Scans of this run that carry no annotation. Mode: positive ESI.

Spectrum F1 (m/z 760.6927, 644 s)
M/Z|rel_int
665.5982|1.00
701.6238|0.49
384.3269|0.40
401.3501|0.35
683.6110|0.14
760.6919|0.06
395.3778|0.04
666.6016|0.04
355.2967|0.03
184.0748|0.03
665.6605|0.02
715.6728|0.02
711.5544|0.02
386.3364|0.01
105.0686|0.01
367.3059|0.01
702.5866|0.01
697.6237|0.01
667.6328|0.01
201.1601|0.01
429.3826|0.01

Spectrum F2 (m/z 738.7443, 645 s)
M/Z|rel_int
536.4910|1.00
647.6418|0.45
536.5273|0.31
383.3950|0.21
282.2824|0.18
665.6523|0.18
675.6839|0.15
407.3638|0.14
518.4930|0.14
693.6888|0.11
549.5173|0.10
689.4767|0.09
549.4808|0.08
554.4800|0.06
720.5914|0.05

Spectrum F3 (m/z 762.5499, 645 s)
M/Z|rel_int
762.5534|1.00
667.6049|0.60
738.5553|0.33
703.6289|0.21
745.3467|0.18
402.3559|0.15
703.6008|0.15
685.6042|0.14
702.6319|0.12
666.6016|0.11
373.1875|0.10
738.5140|0.08
390.2337|0.08
685.6418|0.07
384.3276|0.07
403.3600|0.06
385.3392|0.06
681.6181|0.06
573.4965|0.05
385.3120|0.05
738.5831|0.05
401.3377|0.04
555.5032|0.04
685.6194|0.03
554.5266|0.03
399.3397|0.03
739.5315|0.02
727.5504|0.02

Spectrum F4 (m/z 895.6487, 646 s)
M/Z|rel_int
895.6526|1.00
195.0361|0.48
701.6075|0.27
665.5884|0.18
701.6312|0.15
683.5847|0.12
665.6115|0.10
116.9675|0.08
401.3524|0.07
784.5984|0.06
683.6019|0.06
184.0723|0.04
384.3323|0.04
413.3714|0.03
413.3944|0.03
877.6559|0.02
701.6520|0.02
152.9930|0.02
135.1185|0.02
134.9781|0.01
784.5464|0.01
639.5902|0.01
384.3097|0.01
339.3012|0.01

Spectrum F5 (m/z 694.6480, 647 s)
M/Z|rel_int
413.3793|1.00
676.6848|0.33
423.3110|0.06
694.6483|0.04
409.4269|0.04
97.0657|0.04
410.4183|0.04
547.4659|0.04
523.3055|0.03
659.5688|0.03
676.6283|0.03
649.4377|0.03
395.3597|0.03
109.0657|0.03
384.4023|0.03
100.1140|0.02
383.3893|0.02
297.2425|0.02
465.3810|0.02
676.5978|0.02
414.3776|0.02
676.5690|0.02
410.4480|0.02
282.2780|0.02
392.3858|0.02
606.4484|0.02
539.5077|0.02
537.3184|0.02

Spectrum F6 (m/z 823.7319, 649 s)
M/Z|rel_int
413.3772|1.00
411.3613|0.20
563.5371|0.19
738.5924|0.10
395.3694|0.08
739.5861|0.07
805.6754|0.04
787.6284|0.04
359.3241|0.04
387.2835|0.03
806.6439|0.03
766.5386|0.03
738.5033|0.03
738.5378|0.03
562.5703|0.02
410.4310|0.02
122.0934|0.02
95.0847|0.02
805.6153|0.01
739.5419|0.01
109.0618|0.01
411.3940|0.01

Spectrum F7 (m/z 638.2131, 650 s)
M/Z|rel_int
620.6130|1.00
638.2089|0.59
621.4808|0.18
556.4658|0.14
46.0685|0.09
381.3820|0.08
356.3665|0.07
296.3279|0.07
382.3784|0.06
100.1135|0.05
355.3882|0.04
147.1136|0.04
145.1015|0.04
602.5618|0.03
153.1295|0.02
603.4785|0.02
603.5964|0.02
602.5247|0.02
137.1324|0.02
382.3922|0.02
107.0832|0.02
109.0972|0.01

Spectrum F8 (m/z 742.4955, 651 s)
M/Z|rel_int
80.0512|1.00
742.4954|0.77
663.4534|0.76
607.3915|0.40
551.3292|0.30
495.2662|0.30
439.2037|0.08
664.4585|0.02
383.1427|0.02

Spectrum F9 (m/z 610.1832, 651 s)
M/Z|rel_int
355.0691|1.00
610.1809|0.44
266.9990|0.35
281.0510|0.30
221.0845|0.29
400.9841|0.17
73.0482|0.12
415.0333|0.10
147.0649|0.09
326.9644|0.07
489.0576|0.04
371.0995|0.03
577.1215|0.03
207.0324|0.02
356.0639|0.02
265.0213|0.02
339.0396|0.01
384.9517|0.01
250.9700|0.01

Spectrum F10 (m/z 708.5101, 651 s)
M/Z|rel_int
663.4529|1.00
607.3921|0.62
551.3296|0.51
708.5128|0.48
495.2675|0.48
685.4343|0.17
439.2044|0.13
664.4638|0.03
608.3939|0.03
383.1389|0.02
46.0685|0.01
496.2717|0.01
552.3256|0.01

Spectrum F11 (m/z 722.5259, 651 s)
M/Z|rel_int
722.5259|1.00
663.4544|0.93
607.3923|0.61
495.2663|0.53
551.3287|0.43
439.2028|0.15
60.0832|0.07
383.1438|0.03
552.3379|0.02
664.4656|0.02
708.6156|0.02
440.2129|0.01
299.2725|0.01
496.2709|0.01

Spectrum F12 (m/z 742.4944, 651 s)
M/Z|rel_int
80.0503|1.00
663.4510|0.71
742.4934|0.59
607.3873|0.43
551.3275|0.32
495.2637|0.31
439.1995|0.06
383.1402|0.02
664.4537|0.02
608.3911|0.01
605.4727|0.01

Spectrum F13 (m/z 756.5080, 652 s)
M/Z|rel_int
94.0660|1.00
663.4602|0.28
551.3268|0.20
607.3898|0.19
756.5117|0.14
495.2733|0.13
663.4356|0.13
738.5843|0.11
580.5585|0.05
688.4760|0.05
576.5233|0.04
738.5419|0.04
495.2457|0.04
439.1975|0.04
409.3759|0.03
721.6021|0.03
276.2604|0.03
721.6326|0.02
562.5719|0.02
395.3683|0.02
688.4355|0.02
608.4021|0.02
259.2323|0.02
562.5422|0.02
688.4034|0.02
274.2482|0.02
312.3317|0.02
696.5643|0.02

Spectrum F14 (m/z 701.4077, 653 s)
M/Z|rel_int
665.5949|1.00
384.3255|0.47
401.3525|0.37
701.4050|0.37
495.2647|0.29
439.2027|0.20
683.6064|0.20
551.3307|0.14
383.1410|0.10
355.2975|0.05
607.3859|0.05
367.3004|0.03
327.0759|0.03
131.0860|0.02
105.0695|0.02
117.0697|0.01
353.2879|0.01

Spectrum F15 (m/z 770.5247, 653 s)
M/Z|rel_int
108.0814|1.00
384.3232|0.36
685.4203|0.27
665.5866|0.13
355.2930|0.12
685.4501|0.12
665.6198|0.10
701.6320|0.08
367.3092|0.08
702.4078|0.07
401.3698|0.07
702.4601|0.04
685.4850|0.03
215.1852|0.02
105.0716|0.02
701.4038|0.02
686.4247|0.02
145.1018|0.02
92.0467|0.02
121.0936|0.01
106.0857|0.01
201.1725|0.01
663.4493|0.01
69.0686|0.01

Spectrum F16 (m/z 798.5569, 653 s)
M/Z|rel_int
136.1124|1.00
663.4451|0.51
607.3875|0.22
551.3375|0.21
798.5540|0.14
122.0967|0.11
91.0554|0.09
495.2648|0.08
439.2092|0.06
136.0747|0.05
495.2851|0.03
121.0911|0.02
136.0217|0.02
685.4346|0.02
664.4820|0.02
538.5066|0.01
137.1154|0.01

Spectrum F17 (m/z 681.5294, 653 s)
M/Z|rel_int
664.4545|1.00
608.3928|0.98
552.3308|0.76
496.2689|0.64
495.2654|0.38
551.3281|0.26
440.2075|0.23
607.3906|0.16
439.2041|0.16
645.6290|0.09
384.1450|0.07
383.1411|0.07
381.3853|0.04
663.4525|0.04
665.4642|0.03
327.0782|0.03
663.6397|0.02
609.4003|0.02
328.0826|0.02
553.3348|0.01
497.2713|0.01
662.3602|0.01

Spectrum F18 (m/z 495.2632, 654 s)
M/Z|rel_int
495.2597|1.00
327.0780|0.83
383.1398|0.67
439.1984|0.65
439.2180|0.22
105.0685|0.03
215.0235|0.02
57.0709|0.02

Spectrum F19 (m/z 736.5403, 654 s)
M/Z|rel_int
736.5435|1.00
74.0982|0.49
663.4553|0.13
551.3303|0.09
300.2988|0.04
495.2520|0.04
282.2735|0.03
264.2739|0.03
554.5089|0.02
607.3981|0.02
607.4113|0.02
495.2631|0.02
607.4393|0.01
551.3023|0.01
72.0826|0.01
495.2820|0.01

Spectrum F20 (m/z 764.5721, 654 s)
M/Z|rel_int
102.1286|1.00
663.4521|0.43
764.5659|0.42
607.3858|0.20
551.3253|0.16
495.2658|0.14
102.0931|0.04
439.2127|0.04
664.4745|0.03
608.3846|0.02
383.1408|0.02
609.3850|0.02
100.1132|0.02
575.5182|0.02
747.5261|0.01
496.2645|0.01
60.0474|0.01

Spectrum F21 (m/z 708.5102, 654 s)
M/Z|rel_int
663.4527|1.00
607.3889|0.63
708.5088|0.55
551.3293|0.49
495.2654|0.48
685.4313|0.21
439.2047|0.13
383.1371|0.04
664.4526|0.04
608.3936|0.02
327.0795|0.01
605.4592|0.01

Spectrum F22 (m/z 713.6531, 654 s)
M/Z|rel_int
695.6419|1.00
414.3748|0.50
495.2627|0.43
713.6479|0.32
384.3259|0.32
551.3242|0.26
431.4013|0.19
439.2072|0.18
401.3566|0.17
607.3901|0.09
663.4482|0.07
105.0704|0.05
383.1474|0.04
355.3014|0.04
708.6103|0.04
439.2319|0.04
607.4228|0.03
327.0812|0.02
117.0715|0.02
663.4816|0.02
412.3578|0.02
668.4789|0.02
131.0874|0.01
327.0666|0.01
271.2133|0.01
708.5802|0.01
693.4422|0.01

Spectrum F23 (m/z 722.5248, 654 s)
M/Z|rel_int
722.5257|1.00
663.4540|0.91
607.3907|0.59
551.3295|0.43
495.2653|0.41
439.2013|0.09
60.0829|0.05
383.1407|0.02
414.3654|0.01
581.5037|0.01
664.4377|0.01
705.4985|0.01
384.3311|0.01

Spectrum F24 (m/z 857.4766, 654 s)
M/Z|rel_int
195.0374|1.00
685.4298|0.49
686.4462|0.07
116.9677|0.06
194.1126|0.04
134.9833|0.03
663.4391|0.03
195.1214|0.01

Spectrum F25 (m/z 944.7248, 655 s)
M/Z|rel_int
663.4515|1.00
607.3928|0.39
495.2594|0.15
551.3298|0.14
551.3508|0.04
664.4406|0.04
663.5016|0.04
439.2038|0.03
572.5247|0.02
554.5088|0.02
664.4720|0.01
282.1714|0.01
281.1751|0.01

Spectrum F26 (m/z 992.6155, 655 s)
M/Z|rel_int
663.4528|1.00
607.3937|0.20
330.1710|0.11
680.4792|0.10
551.3258|0.09
495.2720|0.03

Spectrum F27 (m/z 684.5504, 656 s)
M/Z|rel_int
495.2662|1.00
439.2029|0.66
551.3292|0.47
383.1429|0.41
667.4669|0.40
666.6031|0.20
607.3948|0.16
327.0812|0.12
611.4063|0.10
498.2761|0.09
648.6151|0.09
663.4480|0.08
496.2709|0.07
499.2780|0.07
667.6271|0.06
384.3325|0.06
554.3391|0.06
363.2960|0.05
649.5180|0.05
648.6456|0.05
555.3488|0.05
610.3975|0.04
442.1939|0.04
385.3221|0.04
386.3402|0.04
553.3414|0.03
666.6642|0.03
497.2746|0.03

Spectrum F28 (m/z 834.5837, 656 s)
M/Z|rel_int
663.4492|1.00
607.3878|0.40
551.3324|0.30
495.2670|0.19
685.4393|0.16
686.4403|0.07
663.4929|0.04
172.1323|0.03
664.4702|0.03
241.2220|0.03
172.1120|0.03
495.2386|0.03
172.1707|0.02
173.0800|0.02
439.2245|0.02
427.3207|0.02
685.3962|0.02
313.2745|0.02
172.0987|0.01
171.1514|0.01
356.0690|0.01
685.4717|0.01
664.4811|0.01
607.4325|0.01
495.3008|0.01
439.2046|0.01

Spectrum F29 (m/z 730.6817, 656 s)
M/Z|rel_int
695.6407|1.00
667.6055|0.48
384.3242|0.44
713.6497|0.36
414.3705|0.32
401.3496|0.29
386.3401|0.17
685.6244|0.17
431.4030|0.13
694.6405|0.09
355.2900|0.06
403.3621|0.06
712.6416|0.06
665.6011|0.06
730.6907|0.05
105.0697|0.05
694.6069|0.04
355.3071|0.04
367.2910|0.04
665.6280|0.03
575.4922|0.03
385.3251|0.03
367.3111|0.02
131.0863|0.02
533.4916|0.02
667.6607|0.02
587.4777|0.02
402.3592|0.02

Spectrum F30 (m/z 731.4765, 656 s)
M/Z|rel_int
696.6402|1.00
714.6460|0.39
668.6131|0.33
414.3755|0.30
385.3321|0.20
415.3852|0.20
384.3312|0.19
402.3558|0.18
686.6158|0.17
401.3482|0.14
386.3393|0.14
387.3387|0.10
668.6407|0.08
432.3998|0.08
404.3698|0.08
431.3932|0.08
356.3018|0.06
667.6112|0.06
695.6323|0.05
695.5800|0.04
714.6875|0.03
355.3017|0.03
694.4280|0.03
105.0713|0.03
576.5031|0.03
713.6385|0.03
422.3643|0.03
337.2766|0.02

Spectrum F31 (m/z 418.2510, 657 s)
M/Z|rel_int
401.2175|1.00
201.1129|0.97
129.0551|0.71
111.0447|0.41
46.0678|0.35
418.2462|0.32
329.1603|0.30
383.3727|0.27
101.0602|0.24
183.1037|0.23
311.1465|0.12
255.1573|0.11
383.2083|0.10
83.0506|0.08
191.1054|0.08
400.3282|0.08
209.1203|0.06
55.0564|0.05
105.0743|0.05
147.1184|0.05
107.0497|0.05
121.0998|0.04
147.0638|0.04
91.0570|0.03
203.1806|0.03
133.0645|0.03
119.0510|0.03
107.0895|0.02

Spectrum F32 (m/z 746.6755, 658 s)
M/Z|rel_int
665.5968|1.00
701.6178|0.55
384.3260|0.48
401.3513|0.39
683.6061|0.23
746.6815|0.05
285.2465|0.03
355.3040|0.03
339.2908|0.03
666.5857|0.03
549.4906|0.03
367.3003|0.03
184.0741|0.02
729.6469|0.02
693.6511|0.02
105.0711|0.02
131.0864|0.01
355.2752|0.01
702.6337|0.01
702.6146|0.01
385.3303|0.01
669.6002|0.01
145.1003|0.01
311.2495|0.01
117.0698|0.01

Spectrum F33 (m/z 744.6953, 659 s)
M/Z|rel_int
667.6127|1.00
386.3441|0.29
685.6158|0.24
401.3546|0.24
403.3646|0.21
384.3296|0.17
744.7014|0.17
685.5903|0.10
665.4847|0.09
685.6496|0.08
726.5789|0.07
695.6671|0.06
276.2701|0.05
80.0495|0.04
709.5436|0.04
681.6315|0.04
663.5656|0.04
414.3769|0.04
589.4995|0.03
668.5785|0.03
105.0692|0.03
117.0682|0.03
646.6573|0.02
215.1726|0.02
564.5226|0.02
414.3588|0.02
355.3016|0.02
726.6284|0.02

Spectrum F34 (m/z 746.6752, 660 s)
M/Z|rel_int
665.5984|1.00
701.6219|0.50
384.3287|0.40
549.4882|0.38
401.3536|0.36
285.2444|0.21
339.2922|0.19
683.6086|0.17
567.4962|0.04
355.2990|0.04
667.6049|0.02
386.3443|0.02
666.6148|0.02
184.0748|0.02
666.5902|0.02
367.2984|0.02
367.3098|0.02
669.6364|0.02
313.2710|0.02
683.5803|0.02
701.6815|0.01
117.0694|0.01
105.0709|0.01
311.2622|0.01
131.0864|0.01
414.3600|0.01
693.6215|0.01
683.6777|0.01

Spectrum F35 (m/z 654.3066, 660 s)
M/Z|rel_int
654.3024|1.00
325.1439|0.14
163.0748|0.11
189.0943|0.06
636.5724|0.06
147.0847|0.06
159.0811|0.05
219.1001|0.05
145.0679|0.05
107.0496|0.05
133.0648|0.04
207.1005|0.04
619.2463|0.04
269.1197|0.04
595.5454|0.04
414.1880|0.03
619.2797|0.03
619.5610|0.03
601.2515|0.03
119.0838|0.02
235.0955|0.02
105.0684|0.02
131.0520|0.02
121.0644|0.02
307.1295|0.02
161.0583|0.02
637.3015|0.02
618.6033|0.02

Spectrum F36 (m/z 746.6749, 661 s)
M/Z|rel_int
665.5975|1.00
549.4879|0.56
701.6168|0.49
384.3264|0.37
285.2417|0.32
401.3544|0.30
339.2900|0.28
683.6101|0.23
567.4996|0.05
746.6795|0.05
702.6254|0.04
355.2965|0.04
666.5952|0.04
386.3412|0.03
367.3062|0.03
693.6350|0.02
550.4965|0.02
669.6266|0.02
729.6514|0.02
313.2752|0.02
414.3787|0.01
385.3127|0.01
311.2654|0.01
265.2529|0.01
131.0845|0.01
117.0703|0.01
184.0784|0.01
669.5853|0.01

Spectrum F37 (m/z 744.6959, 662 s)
M/Z|rel_int
667.6067|1.00
381.3842|0.44
645.6127|0.25
386.3384|0.23
685.6248|0.23
744.6890|0.22
384.3280|0.22
403.3652|0.19
401.3512|0.16
364.3494|0.10
663.5839|0.07
589.5291|0.06
685.5939|0.05
667.5646|0.05
364.3788|0.04
496.2641|0.04
663.5652|0.04
294.2811|0.04
367.2915|0.03
645.6735|0.03
713.6813|0.03
709.5706|0.03
564.5347|0.02
105.0700|0.02
726.5930|0.02
668.6293|0.02
100.1147|0.02
589.5005|0.02

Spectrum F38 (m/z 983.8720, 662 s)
M/Z|rel_int
983.8705|1.00
665.5969|0.99
965.8735|0.23
401.3544|0.22
683.6000|0.14
384.3257|0.13
947.8566|0.09
947.8223|0.03
751.5125|0.03
751.5452|0.02
965.8165|0.02
666.6198|0.02
367.2909|0.01
684.5872|0.01
751.6417|0.01
355.2999|0.01

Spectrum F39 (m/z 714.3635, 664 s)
M/Z|rel_int
696.6418|1.00
384.3289|0.67
386.3357|0.63
696.6830|0.53
679.5672|0.47
431.3999|0.37
697.6364|0.32
387.3371|0.32
678.6479|0.31
264.2678|0.31
385.3376|0.24
415.3810|0.20
147.0845|0.19
163.0773|0.19
189.0912|0.17
697.5543|0.16
695.6392|0.16
386.3634|0.16
283.2607|0.13
251.1049|0.13
105.0714|0.12
385.3133|0.12
696.5530|0.11
696.5866|0.11
678.5945|0.10
133.0684|0.10
159.0813|0.10
215.1759|0.09

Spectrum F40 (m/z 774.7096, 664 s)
M/Z|rel_int
665.6009|1.00
774.7040|0.88
577.5115|0.66
667.6147|0.52
384.3194|0.48
683.6225|0.47
693.6229|0.42
74.0980|0.38
401.3541|0.33
340.2896|0.31
563.6143|0.27
341.2755|0.24
701.6058|0.21
701.5821|0.17
339.2897|0.16
729.6708|0.16
665.5599|0.15
576.5138|0.14
721.6673|0.12
701.6320|0.11
339.2726|0.11
415.3717|0.09
639.4999|0.07
159.0640|0.07
578.5208|0.07
575.4910|0.07
339.1574|0.05
313.2607|0.05

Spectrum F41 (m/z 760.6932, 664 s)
M/Z|rel_int
665.5936|1.00
701.6174|0.44
384.3262|0.34
401.3507|0.32
683.6022|0.18
666.5867|0.04
355.2988|0.03
184.0740|0.02
367.3042|0.02
699.4210|0.01
620.5074|0.01
372.3204|0.01
683.6447|0.01
679.6178|0.01
105.0708|0.01

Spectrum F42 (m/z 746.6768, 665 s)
M/Z|rel_int
665.5975|1.00
701.6193|0.52
384.3269|0.39
401.3529|0.35
683.6079|0.22
549.4827|0.10
746.6743|0.09
339.2889|0.04
355.3012|0.04
285.2424|0.04
666.6036|0.02
386.3453|0.02
687.6449|0.02
693.6435|0.02
367.3008|0.02
693.6207|0.02
729.6564|0.02
105.0700|0.02
131.0854|0.02
702.6234|0.02
385.3232|0.01
215.1773|0.01
117.0711|0.01
702.5986|0.01

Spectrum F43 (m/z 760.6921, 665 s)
M/Z|rel_int
665.5972|1.00
701.6155|0.51
384.3250|0.32
401.3541|0.28
683.6092|0.21
760.6809|0.17
666.6031|0.03
355.2967|0.02
184.0725|0.02
385.3378|0.01
349.2769|0.01
702.6351|0.01

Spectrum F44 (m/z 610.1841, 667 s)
M/Z|rel_int
355.0686|1.00
610.1835|0.54
281.0522|0.36
221.0851|0.31
266.9964|0.31
400.9816|0.21
73.0479|0.15
371.1110|0.13
264.2729|0.09
147.0691|0.08
353.9713|0.07
326.9628|0.07
264.2556|0.06
415.0341|0.04
252.2698|0.04
95.0834|0.02
512.4183|0.02
415.0515|0.02
401.0102|0.02
313.2802|0.02
592.5496|0.02
60.0855|0.02
80.0496|0.02
119.0512|0.01
93.0692|0.01
207.0320|0.01
207.0450|0.01
356.0646|0.01

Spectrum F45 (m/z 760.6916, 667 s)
M/Z|rel_int
665.5953|1.00
701.6149|0.53
384.3266|0.36
401.3518|0.30
683.6085|0.23
355.2998|0.04
386.3293|0.04
667.6076|0.03
184.0745|0.03
105.0707|0.02
666.6121|0.02
385.3253|0.02
386.3542|0.02
311.2577|0.02
563.5219|0.02
684.6315|0.02
327.2863|0.02
131.0863|0.02
299.2541|0.02
685.6060|0.01
685.6541|0.01
666.5715|0.01
367.3101|0.01
117.0710|0.01
702.6397|0.01
402.3408|0.01
328.2867|0.01
383.3291|0.01

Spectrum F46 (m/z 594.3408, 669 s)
M/Z|rel_int
576.5460|1.00
594.3488|0.66
278.2798|0.42
558.4930|0.39
558.5347|0.30
276.2771|0.28
559.5182|0.20
345.1635|0.15
60.0874|0.13
83.0830|0.11
46.0709|0.06

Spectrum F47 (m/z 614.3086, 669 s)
M/Z|rel_int
596.5552|1.00
80.0511|0.95
409.3858|0.53
579.5328|0.35
357.0697|0.33
579.4818|0.28
415.2618|0.18
358.0771|0.11
81.0728|0.08
359.0654|0.06
327.2909|0.05
268.9974|0.05
60.0491|0.05
175.1570|0.04
121.1013|0.03

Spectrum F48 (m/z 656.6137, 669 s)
M/Z|rel_int
656.6186|1.00
639.5883|0.56
265.2458|0.11
369.3593|0.09
163.0720|0.08
638.6313|0.07
638.5760|0.04
375.3445|0.03
125.0973|0.02

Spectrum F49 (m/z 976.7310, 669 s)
M/Z|rel_int
565.5192|1.00
547.5015|0.13
529.4962|0.13
959.6996|0.12
511.4868|0.10
205.1061|0.05
155.0696|0.05
529.4731|0.05
786.6026|0.04
547.5311|0.03
769.5905|0.03
755.6191|0.03
184.0749|0.03
447.4259|0.02
663.5047|0.02
173.0834|0.02
395.1863|0.02
485.5008|0.02
483.5070|0.02
769.6296|0.02
769.6473|0.02
755.5823|0.02
151.1503|0.01
487.4930|0.01
959.6410|0.01
99.0808|0.01
97.1021|0.01
769.6727|0.01

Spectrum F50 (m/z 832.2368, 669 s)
M/Z|rel_int
832.2476|1.00
355.0713|0.78
670.6036|0.36
774.6677|0.35
429.0797|0.34
281.0519|0.33
652.5760|0.32
774.6258|0.31
652.6021|0.28
221.0807|0.27
283.0157|0.19
355.0913|0.16
774.6797|0.15
397.3733|0.11
207.0361|0.08
355.0500|0.05
278.2421|0.05

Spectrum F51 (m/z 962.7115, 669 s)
M/Z|rel_int
565.5156|1.00
529.4925|0.25
339.2919|0.21
945.7008|0.15
547.5192|0.13
755.6152|0.13
603.5333|0.12
962.7097|0.11
755.5726|0.07
511.4778|0.07
576.4868|0.05
511.5123|0.05
159.0632|0.04
603.5092|0.04
603.5665|0.04
565.5606|0.03
493.4818|0.02
99.0471|0.02
405.3856|0.01

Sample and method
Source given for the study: unidentified soil organisms
Instrument: TripleTOF 5600
Sample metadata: material: soil; method: positive mode, TripleTOF 5600
Data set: Nitrogen deposition soil samples
MassIVE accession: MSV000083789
